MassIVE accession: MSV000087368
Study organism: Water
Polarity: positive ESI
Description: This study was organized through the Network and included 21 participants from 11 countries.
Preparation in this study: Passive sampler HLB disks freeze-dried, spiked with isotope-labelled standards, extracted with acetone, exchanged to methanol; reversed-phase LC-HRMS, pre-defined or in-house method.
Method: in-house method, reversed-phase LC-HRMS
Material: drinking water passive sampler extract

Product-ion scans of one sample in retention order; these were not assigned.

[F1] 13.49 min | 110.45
51.021(12%); 53.038(12%); 55.053(26%); 55.934(81%); 56.941(21%); 57.933(18%); 58.064(100%); 59.071(27%); 65.038(11%); 67.052(9%); 69.033(84%); 72.937(69%); 77.037(30%); 79.054(18%); 80.048(9%); 81.937(55%); 91.053(13%); 105.069(11%)

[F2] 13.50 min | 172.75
55.053(53%); 56.942(51%); 58.064(44%); 61.083(100%); 65.038(41%); 72.936(52%); 77.038(77%); 91.053(98%); 97.968(50%); 105.068(65%); 107.047(46%); 107.050(46%); 115.051(56%); 122.038(51%); 128.062(45%); 135.043(77%); 148.051(46%); 148.055(57%)

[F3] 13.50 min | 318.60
238.130(5%); 238.137(12%); 261.099(9%); 261.103(12%); 281.180(13%); 281.184(10%); 281.189(8%); 287.150(6%); 287.157(5%); 307.159(100%); 308.164(14%); 308.169(10%)

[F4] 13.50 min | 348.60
261.103(63%); 262.105(8%); 321.180(100%); 322.182(13%)

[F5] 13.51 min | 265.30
70.065(100%); 70.068(50%); 91.052(48%); 105.071(70%); 107.085(50%); 117.068(60%); 119.082(61%); 123.080(60%); 131.084(74%); 141.064(84%); 141.069(90%); 142.076(61%); 145.100(49%); 157.099(48%); 161.095(67%); 171.085(54%); 173.092(57%); 175.074(57%)

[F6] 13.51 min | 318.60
98.060(8%); 147.081(6%); 157.100(5%); 237.159(6%); 238.130(9%); 238.137(14%); 261.099(14%); 261.103(14%); 261.110(9%); 281.175(12%); 281.182(16%); 281.189(8%); 287.155(7%); 307.159(100%); 307.169(46%); 308.156(9%); 308.164(14%); 308.171(10%)

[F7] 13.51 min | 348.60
261.103(74%); 262.105(8%); 321.180(100%); 322.182(14%)

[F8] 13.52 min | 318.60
124.077(9%); 137.059(8%); 189.090(8%); 237.161(8%); 238.137(19%); 238.146(10%); 261.099(13%); 261.103(16%); 261.108(20%); 281.177(13%); 281.184(13%); 281.189(9%); 307.157(100%); 307.161(100%); 308.154(10%); 308.159(19%); 308.164(16%); 308.169(12%)

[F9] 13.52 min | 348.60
261.103(72%); 262.107(8%); 321.180(100%); 322.185(14%)

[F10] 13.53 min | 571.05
512.284(44%); 512.325(45%); 515.195(54%); 515.224(49%); 526.228(41%); 528.191(55%); 529.237(43%); 530.320(60%); 530.329(100%); 530.336(88%); 530.349(57%); 530.359(52%); 531.342(51%); 549.250(64%); 552.301(54%); 552.307(70%); 552.314(65%); 552.321(76%)

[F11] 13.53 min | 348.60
112.075(4%); 143.083(4%); 147.077(5%); 173.098(5%); 191.105(5%); 261.103(86%); 262.107(10%); 262.112(11%); 319.161(6%); 319.166(7%); 319.171(7%); 321.163(6%); 321.183(100%); 322.155(4%); 322.172(5%); 322.180(15%); 322.185(18%); 322.195(8%)

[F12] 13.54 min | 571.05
124.076(31%); 512.325(44%); 512.331(34%); 513.323(30%); 530.310(29%); 530.336(100%); 531.322(29%); 531.329(33%); 531.335(39%); 531.345(34%); 531.355(33%); 536.227(29%); 552.301(46%); 552.311(73%); 552.321(99%); 552.327(45%); 553.318(39%); 553.324(35%)

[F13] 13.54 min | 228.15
55.053(43%); 79.054(46%); 91.053(100%); 93.069(68%); 98.058(81%); 105.069(82%); 107.083(43%); 115.052(43%); 117.067(46%); 119.082(48%); 119.085(45%); 121.063(44%); 128.057(41%); 128.060(45%); 131.082(44%); 131.085(43%); 140.070(60%); 143.083(48%)

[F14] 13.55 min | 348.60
131.082(12%); 135.079(13%); 157.102(13%); 161.093(11%); 164.068(11%); 227.108(11%); 241.121(12%); 261.090(11%); 261.103(71%); 262.107(13%); 321.180(100%); 321.190(30%); 322.180(24%); 322.190(23%); 330.130(10%); 330.136(12%); 331.147(13%); 335.198(11%)

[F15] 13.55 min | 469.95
337.141(22%); 434.179(22%); 435.157(27%); 443.180(26%); 445.141(25%); 446.197(27%); 448.209(25%); 449.197(22%); 462.167(22%); 463.151(23%); 463.187(25%); 464.155(24%); 464.173(26%); 464.194(76%); 464.200(100%); 464.215(33%); 465.187(28%); 465.202(23%)

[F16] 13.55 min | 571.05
512.318(40%); 512.325(39%); 514.182(24%); 515.189(26%); 530.326(74%); 530.336(100%); 530.352(44%); 531.325(24%); 531.332(35%); 531.341(29%); 541.241(23%); 552.310(66%); 552.320(72%); 553.304(31%); 553.317(28%); 553.330(28%); 569.135(24%); 569.228(25%)

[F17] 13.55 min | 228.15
79.052(67%); 91.052(100%); 91.055(82%); 93.069(69%); 98.058(54%); 105.068(100%); 115.052(52%); 117.065(40%); 117.070(50%); 119.085(64%); 121.062(47%); 128.060(38%); 128.063(38%); 129.069(54%); 131.082(47%); 135.077(46%); 141.068(37%); 143.083(47%)

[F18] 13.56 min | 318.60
59.048(16%); 103.073(14%); 119.085(16%); 143.080(14%); 143.083(14%); 189.090(24%); 190.086(14%); 197.092(19%); 204.103(15%); 205.101(13%); 215.106(14%); 223.110(13%); 307.151(43%); 307.156(70%); 307.161(100%); 308.161(16%); 308.166(17%); 312.142(14%)

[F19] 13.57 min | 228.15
55.053(61%); 79.054(47%); 91.052(100%); 91.055(77%); 93.070(87%); 105.069(87%); 109.062(46%); 115.052(51%); 117.068(53%); 119.082(76%); 119.085(67%); 121.062(49%); 129.066(56%); 131.085(52%); 136.074(52%); 141.070(46%); 143.085(46%); 159.079(48%)

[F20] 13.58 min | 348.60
109.064(47%); 119.083(35%); 123.080(36%); 124.074(35%); 135.079(39%); 157.099(40%); 159.077(37%); 161.093(37%); 199.109(35%); 237.083(36%); 261.103(42%); 261.108(40%); 321.175(100%); 321.183(78%); 322.172(41%); 322.177(58%); 322.185(45%); 339.183(38%)

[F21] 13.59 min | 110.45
51.023(9%); 55.052(6%); 55.934(96%); 56.941(21%); 57.934(27%); 58.064(100%); 59.072(30%); 59.929(8%); 60.986(7%); 65.036(6%); 65.039(6%); 71.928(8%); 72.936(34%); 77.037(14%); 77.039(16%); 80.049(6%); 81.937(81%); 91.053(9%)

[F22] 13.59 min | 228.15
55.053(50%); 77.038(58%); 79.054(67%); 91.053(90%); 93.070(84%); 105.069(100%); 107.080(48%); 115.052(57%); 117.070(58%); 119.083(67%); 119.086(61%); 121.063(64%); 128.059(52%); 128.062(50%); 129.068(56%); 131.082(56%); 145.099(51%); 147.079(58%)

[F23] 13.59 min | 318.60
86.057(22%); 86.060(21%); 119.083(21%); 129.068(24%); 159.079(22%); 173.094(22%); 173.098(28%); 181.097(21%); 183.077(28%); 185.094(21%); 191.103(24%); 201.089(23%); 225.090(22%); 238.137(24%); 307.159(100%); 307.166(70%); 308.154(22%); 308.166(29%)

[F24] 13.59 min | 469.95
437.215(22%); 437.230(93%); 437.236(100%); 437.256(25%); 438.223(14%); 438.231(19%); 438.252(14%); 444.194(14%); 448.147(18%); 448.191(13%); 453.202(15%); 453.208(14%); 453.214(14%); 464.191(29%); 464.200(51%); 464.212(25%); 465.196(15%); 465.211(16%)

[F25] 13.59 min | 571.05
512.312(46%); 512.318(67%); 512.325(58%); 512.334(42%); 513.326(38%); 515.163(32%); 525.185(30%); 530.329(100%); 530.342(68%); 531.338(47%); 538.191(39%); 541.257(35%); 552.307(57%); 552.317(50%); 552.324(50%); 552.330(36%); 553.202(31%); 553.228(33%)

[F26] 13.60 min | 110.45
51.022(8%); 53.038(7%); 55.934(100%); 56.942(16%); 57.933(20%); 57.935(18%); 58.065(94%); 59.073(28%); 59.928(8%); 62.928(7%); 65.038(7%); 70.064(6%); 71.928(8%); 72.937(36%); 77.038(14%); 80.049(13%); 81.937(79%); 91.052(9%)

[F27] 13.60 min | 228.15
79.054(56%); 91.053(100%); 93.069(80%); 105.068(79%); 105.070(67%); 115.054(49%); 117.067(49%); 117.070(53%); 119.082(59%); 119.085(52%); 121.060(50%); 128.062(45%); 129.069(51%); 131.082(50%); 135.089(44%); 135.092(45%); 143.083(54%); 192.979(48%)

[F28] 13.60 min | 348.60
208.093(4%); 235.081(17%); 249.132(10%); 296.199(15%); 296.203(15%); 321.175(10%); 322.177(100%); 323.171(4%); 323.181(20%); 340.190(29%); 341.187(5%); 341.195(5%)

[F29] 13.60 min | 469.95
437.236(100%); 438.164(8%); 438.223(12%); 438.237(27%); 438.243(18%); 438.249(12%); 438.255(10%); 440.197(9%); 449.188(8%); 449.197(9%); 453.205(11%); 453.211(10%); 464.185(10%); 464.194(17%); 464.203(12%); 464.209(11%); 465.159(10%); 465.208(11%)

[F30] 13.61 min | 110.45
53.038(7%); 55.934(82%); 56.941(16%); 56.943(14%); 57.934(28%); 58.064(100%); 59.072(38%); 59.074(24%); 59.930(8%); 62.929(7%); 65.037(6%); 71.926(8%); 71.928(8%); 72.936(38%); 77.037(16%); 77.039(12%); 80.049(9%); 81.937(78%)

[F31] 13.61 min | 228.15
77.038(64%); 79.051(47%); 91.051(87%); 91.053(86%); 93.070(90%); 105.068(94%); 115.054(66%); 117.067(47%); 119.084(70%); 121.062(47%); 123.078(47%); 129.069(60%); 131.082(56%); 135.082(49%); 135.087(73%); 135.090(76%); 135.094(60%); 192.979(100%)

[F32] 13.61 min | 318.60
105.066(36%); 109.062(29%); 124.072(28%); 159.077(28%); 171.114(29%); 173.098(32%); 187.109(27%); 187.115(27%); 197.096(31%); 201.086(29%); 227.104(26%); 235.079(100%); 239.109(28%); 281.182(28%); 307.161(94%); 307.169(33%); 311.160(28%); 316.188(28%)

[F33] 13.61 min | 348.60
235.081(16%); 249.132(8%); 296.199(15%); 296.204(14%); 321.173(6%); 322.180(100%); 323.184(17%); 340.190(26%); 341.193(4%)

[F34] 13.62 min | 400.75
86.059(15%); 89.059(100%); 98.057(19%); 123.078(15%); 124.077(17%); 133.083(83%); 133.088(63%); 133.091(32%); 163.074(22%); 177.107(27%); 177.111(35%); 374.180(18%); 375.160(22%); 375.185(18%); 375.193(16%); 380.178(16%); 389.165(16%); 392.217(16%)

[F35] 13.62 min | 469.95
89.058(6%); 133.083(6%); 133.088(7%); 437.207(8%); 437.213(14%); 437.218(25%); 437.233(100%); 437.251(28%); 438.220(6%); 438.229(9%); 438.235(14%); 438.241(14%); 438.249(11%); 453.193(6%); 453.205(9%); 464.194(9%); 464.201(12%); 464.207(7%)

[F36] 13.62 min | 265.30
70.064(45%); 105.069(100%); 107.085(51%); 117.070(49%); 119.082(58%); 119.085(44%); 121.062(41%); 131.085(41%); 135.081(45%); 143.082(54%); 145.097(44%); 155.082(43%); 159.077(53%); 161.095(57%); 173.094(52%); 185.092(59%); 199.106(41%); 215.106(43%)

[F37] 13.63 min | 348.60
235.081(15%); 249.132(10%); 296.201(20%); 321.175(9%); 322.180(100%); 323.181(16%); 340.190(31%); 341.193(5%)

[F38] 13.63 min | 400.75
89.056(100%); 89.059(97%); 133.084(71%); 147.081(16%); 177.109(16%); 177.113(23%); 235.079(87%); 235.088(29%); 322.172(23%); 322.177(27%); 322.182(32%); 375.152(17%); 377.165(18%); 379.185(18%); 385.171(19%); 391.173(16%); 392.181(17%); 392.206(17%)

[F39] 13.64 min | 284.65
132.064(14%); 140.081(10%); 160.058(14%); 167.083(6%); 167.091(13%); 168.096(5%); 179.091(6%); 207.084(6%); 234.073(11%); 234.079(8%); 235.081(100%); 236.088(25%); 237.092(5%); 281.142(11%); 281.146(8%); 281.151(4%); 282.150(100%); 283.149(11%)

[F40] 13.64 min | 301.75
95.047(18%); 119.080(23%); 143.080(18%); 159.077(15%); 161.060(18%); 185.096(14%); 187.111(17%); 209.097(15%); 209.101(15%); 211.110(15%); 248.125(15%); 249.128(21%); 295.192(18%); 296.189(29%); 296.196(86%); 296.203(100%); 297.200(17%); 297.205(21%)

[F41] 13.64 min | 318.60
135.079(5%); 145.099(8%); 159.077(6%); 163.086(6%); 173.094(6%); 181.088(6%); 181.094(13%); 235.081(100%); 236.083(14%); 236.090(8%); 237.092(7%); 302.170(6%); 302.175(8%); 302.180(7%); 307.144(7%); 307.151(9%); 307.159(11%); 307.166(10%)

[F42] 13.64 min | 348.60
235.081(22%); 249.132(14%); 296.201(30%); 321.172(13%); 322.182(100%); 323.183(20%); 340.190(40%); 341.195(7%)

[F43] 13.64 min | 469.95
337.139(24%); 437.209(22%); 437.230(90%); 437.239(100%); 437.250(42%); 437.259(18%); 438.232(17%); 438.237(19%); 438.246(18%); 440.209(17%); 450.191(19%); 453.208(20%); 453.217(19%); 464.194(72%); 464.200(64%); 464.215(35%); 465.199(24%); 465.217(17%)

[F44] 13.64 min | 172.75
77.037(17%); 91.053(19%); 120.074(35%); 120.078(18%); 131.066(27%); 132.024(23%); 132.071(14%); 133.029(16%); 135.040(17%); 138.065(24%); 139.073(24%); 140.078(100%); 141.085(17%); 151.073(31%); 152.079(49%); 158.077(19%); 159.084(23%); 167.089(54%)

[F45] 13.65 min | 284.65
132.064(12%); 140.076(9%); 140.080(10%); 160.056(8%); 160.060(10%); 167.091(13%); 167.096(5%); 168.094(5%); 179.087(5%); 179.091(5%); 234.073(10%); 234.077(12%); 235.081(100%); 236.085(25%); 281.142(13%); 281.146(9%); 282.148(91%); 283.149(16%)

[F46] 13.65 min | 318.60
109.064(5%); 152.105(5%); 161.093(5%); 163.086(11%); 181.092(23%); 181.097(29%); 193.096(5%); 234.068(5%); 234.075(6%); 235.079(100%); 236.075(5%); 236.083(22%); 236.092(8%); 302.172(6%); 302.180(7%); 307.149(4%); 307.159(10%); 313.167(4%)

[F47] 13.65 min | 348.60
235.081(25%); 249.134(15%); 296.201(33%); 297.202(4%); 321.175(16%); 322.182(100%); 323.183(20%); 339.183(4%); 340.193(47%); 341.193(8%)

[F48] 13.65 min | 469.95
337.131(28%); 436.165(28%); 437.224(62%); 437.233(45%); 437.239(41%); 437.245(39%); 438.187(26%); 438.232(29%); 438.243(37%); 441.155(28%); 448.168(31%); 449.197(28%); 464.185(45%); 464.200(100%); 464.206(76%); 464.218(40%); 465.199(33%); 465.208(38%)

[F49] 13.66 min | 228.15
77.038(66%); 79.055(62%); 91.053(100%); 93.067(85%); 105.068(100%); 105.070(73%); 115.054(53%); 117.068(49%); 119.082(61%); 119.085(80%); 121.062(52%); 121.065(58%); 122.059(52%); 129.068(58%); 135.084(63%); 135.089(81%); 135.092(76%); 192.979(81%)

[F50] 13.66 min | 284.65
86.059(6%); 132.063(15%); 132.066(13%); 140.078(11%); 140.085(6%); 160.055(8%); 160.058(14%); 167.091(14%); 179.085(6%); 179.089(6%); 234.073(13%); 235.081(100%); 236.085(25%); 237.092(6%); 281.144(15%); 281.149(9%); 282.150(96%); 283.149(11%)

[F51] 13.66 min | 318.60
109.062(10%); 119.085(9%); 147.081(8%); 159.077(9%); 163.076(9%); 163.085(28%); 181.096(82%); 181.099(71%); 182.100(8%); 187.072(8%); 234.073(9%); 234.077(10%); 235.081(100%); 236.081(17%); 236.088(14%); 302.170(9%); 302.175(9%); 307.159(15%)

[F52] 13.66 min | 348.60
235.081(21%); 249.132(12%); 296.201(24%); 321.175(15%); 322.180(100%); 323.181(16%); 340.193(36%); 341.193(6%)

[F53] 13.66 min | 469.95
434.194(39%); 435.131(43%); 435.169(44%); 435.178(42%); 436.221(54%); 437.180(46%); 437.227(38%); 437.239(44%); 444.162(41%); 453.190(38%); 459.178(38%); 459.226(42%); 460.168(45%); 460.225(39%); 464.200(100%); 464.209(97%); 465.205(46%); 467.209(41%)

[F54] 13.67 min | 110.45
51.021(7%); 55.934(75%); 56.941(16%); 57.934(20%); 58.064(100%); 59.073(30%); 59.927(7%); 59.931(7%); 60.986(7%); 62.928(7%); 65.036(8%); 72.936(35%); 77.038(12%); 79.054(9%); 80.046(8%); 80.049(8%); 81.937(79%); 91.053(8%)

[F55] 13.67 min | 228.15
55.053(54%); 79.054(58%); 91.052(100%); 93.069(83%); 93.071(63%); 105.068(99%); 119.083(71%); 119.087(63%); 121.063(57%); 122.059(62%); 128.060(60%); 129.066(56%); 131.084(58%); 135.086(50%); 135.089(65%); 135.092(69%); 163.074(56%); 163.081(62%)

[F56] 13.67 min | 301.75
123.078(34%); 123.081(33%); 132.066(34%); 133.063(34%); 133.068(31%); 143.085(41%); 159.084(33%); 161.063(31%); 163.074(31%); 171.081(36%); 209.093(32%); 227.108(32%); 249.130(31%); 255.135(32%); 295.192(33%); 296.194(64%); 296.204(100%); 297.200(35%)

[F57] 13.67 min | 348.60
235.081(13%); 249.134(8%); 296.201(16%); 321.173(11%); 322.180(100%); 323.181(13%); 340.190(29%)

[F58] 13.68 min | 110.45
51.021(6%); 55.053(7%); 55.934(69%); 56.940(13%); 56.942(18%); 57.934(19%); 58.064(100%); 59.073(22%); 59.929(8%); 60.986(7%); 62.929(6%); 65.037(7%); 71.928(8%); 72.937(29%); 77.037(12%); 80.048(9%); 81.937(72%); 91.053(7%)

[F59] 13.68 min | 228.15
77.037(53%); 79.051(61%); 79.054(58%); 83.048(61%); 91.053(100%); 93.066(54%); 93.070(74%); 105.069(90%); 105.073(53%); 111.040(47%); 115.051(52%); 117.070(57%); 119.084(67%); 121.062(49%); 128.060(52%); 131.084(55%); 147.081(54%); 163.076(61%)

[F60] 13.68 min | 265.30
91.053(68%); 105.068(94%); 107.083(69%); 119.084(90%); 121.063(72%); 123.080(67%); 129.069(95%); 143.082(97%); 143.085(84%); 145.097(89%); 147.079(75%); 157.097(68%); 159.077(100%); 159.115(64%); 161.093(62%); 173.092(71%); 187.105(82%); 249.123(77%)

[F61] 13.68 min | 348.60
235.081(15%); 249.130(8%); 249.134(8%); 296.201(15%); 321.170(11%); 322.180(100%); 323.181(14%); 340.193(24%); 341.193(4%)

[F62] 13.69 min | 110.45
51.020(6%); 55.054(7%); 55.933(81%); 56.941(21%); 57.935(22%); 58.064(100%); 59.072(37%); 59.928(8%); 62.927(6%); 65.038(7%); 70.064(6%); 71.928(8%); 72.937(40%); 77.037(15%); 79.055(7%); 80.048(10%); 81.937(77%); 91.053(13%)

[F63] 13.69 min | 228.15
55.053(56%); 79.052(63%); 91.053(98%); 93.069(70%); 105.068(100%); 115.051(57%); 115.054(58%); 117.070(55%); 119.084(61%); 121.065(55%); 128.059(49%); 128.063(50%); 129.068(67%); 131.084(53%); 135.081(54%); 145.065(50%); 163.072(63%); 173.092(47%)

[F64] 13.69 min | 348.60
235.081(17%); 249.128(7%); 249.132(11%); 296.201(20%); 321.175(18%); 321.185(5%); 322.177(100%); 322.182(100%); 323.183(20%); 323.196(4%); 339.181(5%); 339.186(5%); 339.191(5%); 340.190(33%); 341.185(4%); 341.193(5%); 341.201(5%)

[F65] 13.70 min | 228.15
55.052(53%); 79.052(65%); 91.053(100%); 93.069(56%); 105.068(98%); 107.082(40%); 115.052(41%); 117.067(44%); 117.070(51%); 119.084(73%); 121.063(56%); 128.062(58%); 129.068(43%); 131.084(52%); 135.081(42%); 145.099(43%); 157.099(59%); 163.072(42%)

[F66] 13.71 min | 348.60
159.079(7%); 235.081(23%); 249.128(8%); 249.132(15%); 296.189(7%); 296.201(19%); 321.170(14%); 321.180(12%); 322.177(100%); 322.182(93%); 323.181(18%); 323.189(13%); 323.194(8%); 339.189(8%); 340.188(37%); 340.193(32%); 340.200(12%); 341.190(7%)

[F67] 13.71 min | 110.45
51.020(7%); 53.037(7%); 55.053(7%); 55.934(86%); 56.941(22%); 57.934(21%); 58.064(100%); 59.071(27%); 59.928(9%); 60.986(6%); 65.037(6%); 70.063(6%); 71.928(7%); 72.936(40%); 77.037(16%); 80.048(7%); 81.937(79%); 91.053(9%)

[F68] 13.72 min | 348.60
109.062(20%); 135.077(16%); 189.088(15%); 235.079(25%); 235.088(16%); 249.135(14%); 296.199(19%); 296.204(14%); 321.170(17%); 322.175(100%); 322.180(91%); 323.176(19%); 323.181(22%); 323.186(15%); 340.175(13%); 340.182(25%); 340.188(29%); 340.198(19%)

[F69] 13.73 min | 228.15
79.052(68%); 91.052(100%); 93.067(69%); 93.070(87%); 105.068(85%); 105.072(58%); 107.083(52%); 115.052(47%); 117.068(49%); 119.084(64%); 121.063(54%); 128.059(55%); 129.066(66%); 131.081(63%); 131.085(58%); 142.076(45%); 143.085(54%); 163.074(54%)

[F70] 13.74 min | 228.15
55.053(60%); 77.036(51%); 77.038(51%); 79.051(45%); 79.054(62%); 91.054(94%); 93.069(82%); 93.071(52%); 105.069(100%); 115.051(51%); 117.070(57%); 119.084(83%); 121.063(50%); 128.059(44%); 129.066(50%); 131.082(48%); 131.085(54%); 143.087(45%)

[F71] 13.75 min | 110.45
55.052(7%); 55.054(10%); 55.934(92%); 56.941(18%); 57.935(20%); 58.064(100%); 59.071(29%); 59.073(29%); 59.928(7%); 59.931(7%); 62.928(9%); 65.038(9%); 71.928(9%); 72.937(51%); 77.037(14%); 80.048(8%); 81.937(84%); 91.052(13%)

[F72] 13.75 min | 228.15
55.054(60%); 77.037(52%); 79.052(57%); 91.052(88%); 93.067(60%); 93.070(64%); 105.068(100%); 105.071(86%); 107.085(45%); 115.052(45%); 117.070(50%); 119.085(61%); 121.063(59%); 128.060(51%); 129.068(54%); 140.103(59%); 140.106(52%); 143.083(48%)

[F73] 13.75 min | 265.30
95.084(57%); 98.058(53%); 105.068(100%); 105.071(97%); 119.082(56%); 119.087(53%); 121.063(61%); 129.066(55%); 129.071(56%); 131.084(62%); 137.057(51%); 143.083(76%); 145.095(72%); 145.099(73%); 157.099(83%); 159.081(63%); 169.097(58%); 189.090(58%)

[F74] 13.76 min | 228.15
55.054(43%); 79.052(68%); 79.055(61%); 91.054(100%); 93.070(76%); 98.060(60%); 105.069(95%); 115.052(59%); 117.068(47%); 119.084(65%); 121.062(50%); 121.065(50%); 128.060(53%); 129.068(52%); 131.082(53%); 135.079(49%); 140.105(71%); 143.083(58%)
